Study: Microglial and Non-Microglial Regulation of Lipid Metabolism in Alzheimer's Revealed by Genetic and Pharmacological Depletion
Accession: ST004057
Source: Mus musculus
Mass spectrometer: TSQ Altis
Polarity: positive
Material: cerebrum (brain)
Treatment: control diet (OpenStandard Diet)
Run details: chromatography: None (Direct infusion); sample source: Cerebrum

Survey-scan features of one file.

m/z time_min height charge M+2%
718.6 0.57 7.4e5 - -
898.1 0.57 3.9e5 - -
912.2 0.57 2.6e5 - -
863.3 0.57 2.0e5 - -
973.4 0.57 2.0e5 - -
888.4 0.57 1.9e5 - -
975.6 0.58 2.9e5 1 -
977.5 0.58 2.5e5 - -
900.9 0.58 2.5e5 - -
929.0 0.58 2.3e5 - -
728.4 0.58 2.0e5 - -
896.0 0.58 1.7e5 - -
579.6 0.58 1.5e5 - -
854.6 0.60 1.3e6 1 -
748.8 0.60 4.6e5 - -
688.0 0.60 3.1e5 - -
997.9 0.60 3.1e5 - -
996.2 0.60 2.6e5 1 -
563.6 0.60 2.1e5 - -
869.3 0.60 1.8e5 - -
610.8 0.60 1.7e5 - -
556.6 0.60 1.4e5 - -
699.2 0.62 3.2e5 - -
635.3 0.62 3.1e5 - -
876.3 0.62 2.3e5 - -
510.9 0.62 2.3e5 - -
711.8 0.62 2.2e5 - -
904.5 0.62 2.0e5 - -
566.5 0.62 1.7e5 - -
962.8 0.63 3.6e5 - -
958.0 0.63 2.1e5 - -
581.8 0.63 2.1e5 - -
867.0 0.63 1.7e5 - -
529.8 0.63 1.6e5 - -
889.1 0.65 3.2e5 - -
891.8 0.65 2.8e5 - -
973.8 0.65 2.6e5 - -
609.5 0.65 2.3e5 - -
937.6 0.65 2.1e5 - -
903.2 0.65 1.9e5 - -
556.2 0.65 1.5e5 - -
594.7 0.65 1.4e5 - -
674.2 0.67 5.6e5 - -
539.0 0.67 2.0e5 - -
964.5 0.67 1.9e5 - -
726.5 0.68 1.0e6 - -
868.6 0.68 9.0e5 - -
943.0 0.68 2.7e5 - -
853.8 0.68 2.6e5 - -
921.2 0.68 1.9e5 - -
930.4 0.68 1.7e5 - -
967.6 0.70 5.8e5 1 -
898.1 0.70 3.1e5 - -
551.0 0.70 2.9e5 - -
719.3 0.70 2.4e5 - -
904.9 0.70 2.4e5 - -
927.7 0.70 2.2e5 - -
931.6 0.70 1.9e5 - -
530.6 0.72 1.8e5 - -
662.9 0.72 1.7e5 - -
621.8 0.73 2.4e5 - -
606.6 0.73 2.0e5 - -
698.7 0.75 2.8e5 - -
954.9 0.75 2.5e5 - -
706.9 0.75 2.0e5 - -
975.3 0.75 2.0e5 - -
893.9 0.77 2.4e5 - -
939.2 0.77 2.3e5 - -
904.5 0.77 2.1e5 - -
612.1 0.77 1.6e5 - -
877.2 0.77 1.4e5 - -
846.8 0.78 4.4e5 - -
893.1 0.78 2.1e5 - -
990.2 0.78 1.9e5 - -
543.9 0.80 1.7e5 - -
590.5 0.82 3.3e5 - -
618.8 0.82 2.2e5 - -
678.0 0.82 1.9e5 - -
685.2 0.83 5.7e5 - -
684.5 0.83 4.3e5 - -
856.1 0.83 2.6e5 - -
928.8 0.83 2.0e5 - -
870.3 0.83 1.8e5 - -
672.8 0.85 3.6e5 - -
825.8 0.85 3.1e5 - -
824.9 0.85 2.6e5 - -
919.4 0.85 2.3e5 - -
964.9 0.85 2.1e5 - -
566.7 0.85 2.1e5 - -
515.1 0.85 2.0e5 - -
873.4 0.87 2.7e5 - -
988.2 0.87 2.0e5 - -
983.8 0.89 2.3e5 - -
726.5 0.95 1.0e6 - -
725.5 0.95 8.3e5 - -
